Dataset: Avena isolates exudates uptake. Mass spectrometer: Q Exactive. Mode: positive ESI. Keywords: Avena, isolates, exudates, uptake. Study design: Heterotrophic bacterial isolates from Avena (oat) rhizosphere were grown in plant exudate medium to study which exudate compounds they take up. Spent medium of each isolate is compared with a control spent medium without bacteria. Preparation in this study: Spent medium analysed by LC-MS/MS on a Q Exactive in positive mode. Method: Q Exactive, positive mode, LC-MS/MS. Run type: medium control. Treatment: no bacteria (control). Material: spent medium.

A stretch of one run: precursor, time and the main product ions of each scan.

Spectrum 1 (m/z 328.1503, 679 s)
328.1514;76
228.1067;4
227.1032;100
212.8380;4
191.9984;3
185.0931;5
183.1130;5
176.9896;4
174.9924;13
154.9622;4
114.0556;32
103.0523;3
98.9849;76
70.0661;3

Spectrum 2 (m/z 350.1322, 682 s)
350.1328;100
322.1371;9
278.1117;84
249.0853;27
234.1222;40
165.0631;13
128.9123;6
90.0559;7

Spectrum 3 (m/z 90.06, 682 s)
76.9295;5
72.0817;100
72.0453;30

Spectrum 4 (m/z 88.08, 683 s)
88.0766;100
72.0818;15
72.0454;5
70.0661;34

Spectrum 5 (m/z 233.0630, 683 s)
233.0638;100
206.1036;5
174.0768;8
150.9695;6
144.9933;99
130.0501;7
120.8518;5
112.0739;37
57.9605;5

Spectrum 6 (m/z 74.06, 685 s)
74.0610;80
57.0346;33
56.0506;100

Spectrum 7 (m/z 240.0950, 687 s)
240.0961;100
169.0592;30
151.0486;3
112.0374;13
98.0217;5
60.0456;5

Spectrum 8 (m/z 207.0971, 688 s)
207.0982;10
190.0712;4
189.0873;34
172.0612;18
130.0504;19
128.0711;3
120.0661;100
116.0535;5
111.0446;8
106.0506;9
102.0556;12
74.0610;62
60.0454;83
56.0506;3

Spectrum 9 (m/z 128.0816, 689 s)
128.0822;100
111.0558;17
86.0608;92
86.0243;3
83.0612;63
82.0659;2
81.0455;7
69.0344;6

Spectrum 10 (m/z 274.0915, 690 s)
274.0925;5
256.0823;18
238.0720;30
226.0712;15
211.0697;5
192.0662;10
155.0818;15
142.0503;19
130.0502;100
127.0870;16
127.0394;3
109.0294;3
97.0291;60
70.0661;29

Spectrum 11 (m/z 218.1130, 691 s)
202.0910;6
201.0874;66
200.1035;100
174.0088;7
155.0821;16
143.0817;4
129.0662;15
115.0873;6
110.8926;4
101.0716;36
90.0557;95
84.0452;47
83.0612;26
70.0660;22

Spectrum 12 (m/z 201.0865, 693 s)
201.0882;21
184.0952;4
183.0766;43
165.0659;33
156.1019;3
155.0818;21
154.0984;5
100.9672;3
90.0557;100
86.0973;5
84.0452;77
83.0612;64
75.1006;3

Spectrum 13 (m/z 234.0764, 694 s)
234.0773;61
217.0809;5
145.0606;3
144.9935;100
112.0737;31
87.0562;6
60.9933;3

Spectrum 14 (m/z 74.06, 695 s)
74.0609;75
57.0345;35
56.0505;100

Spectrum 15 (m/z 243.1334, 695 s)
243.1353;6
225.0873;11
197.1291;79
132.1023;89
129.0661;29
86.0973;100
84.0452;58

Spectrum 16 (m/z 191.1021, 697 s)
191.1028;11
174.0764;35
173.0924;11
149.0233;4
130.0502;17
128.0710;26
84.0452;24
62.0610;100

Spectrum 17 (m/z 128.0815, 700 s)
128.0822;100
111.0557;15
110.0606;3
100.0765;6
86.0609;71
84.0864;2
84.0453;12
83.0613;18
82.0660;13
81.0455;2
80.9684;1
70.0662;2
69.0344;3
55.0551;2

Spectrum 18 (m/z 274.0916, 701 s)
274.0918;4
256.0811;19
238.0714;32
226.0709;17
192.0662;9
154.0506;3
142.0502;19
130.0502;100
127.0392;7
114.0555;3
109.0289;4
97.0291;66
84.0453;9
70.0660;2

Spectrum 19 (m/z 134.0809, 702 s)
134.0816;17
116.0709;8
88.0765;60
74.0610;2
71.0501;100
70.0661;60

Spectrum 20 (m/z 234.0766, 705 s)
234.0777;51
217.0558;4
144.9933;100
112.0738;29

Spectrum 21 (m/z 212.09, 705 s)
196.0582;9
195.0745;78
168.0641;9
153.0163;4
152.0321;100
151.8201;2
123.0116;2
90.0920;12
86.9129;2
84.0428;21
72.0818;2

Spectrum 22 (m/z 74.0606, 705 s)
74.0610;54
57.0345;20
56.0505;100

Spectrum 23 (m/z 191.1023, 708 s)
191.1028;11
174.0765;34
173.0924;9
130.0502;16
128.0711;28
127.0873;3
84.0452;24
62.0610;100

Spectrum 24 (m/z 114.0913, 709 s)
114.0919;100
107.1417;1
97.0655;1
96.0816;6
95.0611;2
79.0550;7
70.0659;2
69.0707;5
69.0343;2
68.0505;21

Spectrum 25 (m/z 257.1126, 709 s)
257.1129;100
239.1019;10
195.0770;7
104.1077;77
99.9031;5
97.0291;30
93.0839;5

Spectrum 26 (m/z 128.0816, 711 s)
128.0822;100
111.0558;15
87.0642;2
86.0608;81
84.0452;3
83.0612;2
69.0345;4

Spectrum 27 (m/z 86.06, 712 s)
86.0608;32
69.0344;100
68.0504;5
53.0033;6

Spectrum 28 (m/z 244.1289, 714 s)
244.1299;37
227.1028;5
214.8187;2
160.0286;2
147.0767;60
130.0506;10
86.0975;2
70.0661;100

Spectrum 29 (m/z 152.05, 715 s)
152.0474;100
82.3803;3
59.0740;32
58.0661;22

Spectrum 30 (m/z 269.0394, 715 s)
269.0399;100
195.0033;13
176.9928;91
166.1463;6
115.0371;8
110.0720;60
89.1139;5

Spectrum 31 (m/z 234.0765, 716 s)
234.0775;52
211.3630;6
211.3150;5
144.9933;100
129.5503;6
112.0738;23
80.7830;4
63.7532;5
63.6922;4
60.5991;4
56.8277;4
53.2096;4

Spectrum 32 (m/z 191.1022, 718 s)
191.1032;8
174.0765;29
173.0925;10
149.0235;4
130.0502;14
128.0708;27
84.0452;25
62.0610;100

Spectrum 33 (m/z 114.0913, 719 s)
114.0919;100
97.0654;2
96.0815;6
79.0551;11
70.0662;1
69.0707;6
68.1020;1
68.0504;14
53.0033;1

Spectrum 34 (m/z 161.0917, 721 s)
161.0925;100
143.0822;31
125.9881;4
120.0664;15
116.0823;13
113.0714;33
111.9037;4
98.0604;4
90.9383;4
60.0566;3

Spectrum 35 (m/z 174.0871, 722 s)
174.0883;22
130.0979;2
128.0709;7
116.0713;6
115.0588;3
114.0555;100
112.0875;2
98.9848;6
88.0764;3
71.0500;9
70.0661;53
60.0567;7

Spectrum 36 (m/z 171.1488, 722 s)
171.1496;100
146.8181;3
89.0717;100
83.0866;6
72.0454;53

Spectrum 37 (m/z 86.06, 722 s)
86.0608;29
69.0344;100
68.0505;5
53.0033;5

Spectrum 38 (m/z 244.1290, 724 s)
244.1297;37
227.1030;5
160.0281;7
147.0767;58
130.0503;10
70.0661;100

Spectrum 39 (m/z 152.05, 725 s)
152.0473;100
141.0214;2
59.0740;30
58.0662;21
56.0111;2

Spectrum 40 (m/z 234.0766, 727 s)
234.0771;60
217.0821;8
144.9930;100
133.0613;51
112.0735;28
97.0359;6
74.0609;75
56.9755;5

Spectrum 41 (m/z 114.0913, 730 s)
114.0919;100
96.0816;7
95.0613;3
79.0550;8
69.0707;5
69.0345;1
68.0504;13
59.9502;1

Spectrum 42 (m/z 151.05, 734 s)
151.0483;100
89.0607;10
59.0739;75
58.0662;73

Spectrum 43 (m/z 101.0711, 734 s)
101.0717;2
85.0485;2
84.0452;100
83.0863;4
74.0973;2
59.0614;16
59.0501;2
56.0505;34
55.0553;7

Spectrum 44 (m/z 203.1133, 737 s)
203.1164;45
175.1191;21
158.0930;5
144.0657;24
126.0559;3
116.0710;12
98.0608;3
89.0893;3
86.9669;2
85.0293;3
70.0661;100
60.0566;4
57.0879;2

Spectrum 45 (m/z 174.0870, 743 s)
174.0881;20
158.0815;2
128.0712;4
115.0588;3
114.0555;100
112.0874;3
88.0766;2
86.0610;2
71.0501;8
70.0661;43
60.0566;4

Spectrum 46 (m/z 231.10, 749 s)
231.0977;12
213.0872;45
195.0768;15
183.0761;10
133.0610;8
128.1440;2
71.0694;8
70.0661;100

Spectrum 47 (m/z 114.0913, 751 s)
114.0919;100
96.0815;7
95.0610;3
79.0551;6
71.0865;1
69.0709;5
69.0344;2
68.0505;11
53.0033;1

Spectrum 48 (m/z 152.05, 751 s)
152.0476;100
94.1134;4
72.9554;3
69.9989;4
59.0739;29
58.0661;26

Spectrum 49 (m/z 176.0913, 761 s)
176.0921;88
159.9986;3
140.0709;35
117.0746;3
116.0711;100
99.0642;3
98.0608;79
90.0557;29
88.0482;2
87.0448;76
72.0452;3
70.0660;5

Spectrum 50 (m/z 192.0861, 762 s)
192.0871;87
184.2179;3
146.0816;34
132.0659;100
130.0506;3
128.0713;6
114.0555;5
106.0507;7
88.0403;7
62.0610;19
60.0454;32

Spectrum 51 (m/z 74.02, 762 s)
69.3078;15
56.0505;100
53.0308;15

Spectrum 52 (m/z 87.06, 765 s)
87.0562;26
70.0661;16
70.0297;100
69.0345;6

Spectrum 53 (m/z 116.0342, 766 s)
116.0348;35
99.0084;13
98.0608;4
98.0242;5
88.0766;4
88.0401;35
74.0246;100
71.0138;3
70.0661;14
70.0297;7

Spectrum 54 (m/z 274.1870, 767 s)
274.1879;100
271.3222;6
258.1102;7
257.1610;6
257.1253;9
251.2769;6
175.1191;45
129.0674;5
84.0451;9
70.0660;36
60.0567;24

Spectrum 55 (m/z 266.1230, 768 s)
266.1242;19
248.1136;100
230.1028;19
212.8260;3
182.0818;6
116.0714;6
104.0712;5
98.0607;17
87.0451;6
86.0610;5
69.9430;3

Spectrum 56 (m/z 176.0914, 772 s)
176.0923;84
159.9985;10
159.0147;4
140.0710;34
116.0712;100
98.0608;79
90.0558;25
87.0449;77
70.0661;4

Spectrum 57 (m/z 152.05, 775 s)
152.0479;100
149.8506;4
115.9019;3
78.0409;3
73.9402;3
59.0741;39
58.0662;24

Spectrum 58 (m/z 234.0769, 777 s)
234.0775;60
224.8852;4
144.9935;100
112.0739;38

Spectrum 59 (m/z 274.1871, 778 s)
274.1880;100
257.1613;8
217.9955;5
215.1392;9
175.1194;32
129.9224;6
112.0864;6
70.0661;53
60.0566;13
59.0312;5

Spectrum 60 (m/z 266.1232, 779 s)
266.1243;22
249.1165;8
248.1135;100
230.1028;17
194.0819;3
182.0815;9
128.0711;3
116.0711;9
104.0711;7
98.0607;9
97.0293;4
87.0449;5
86.0609;9
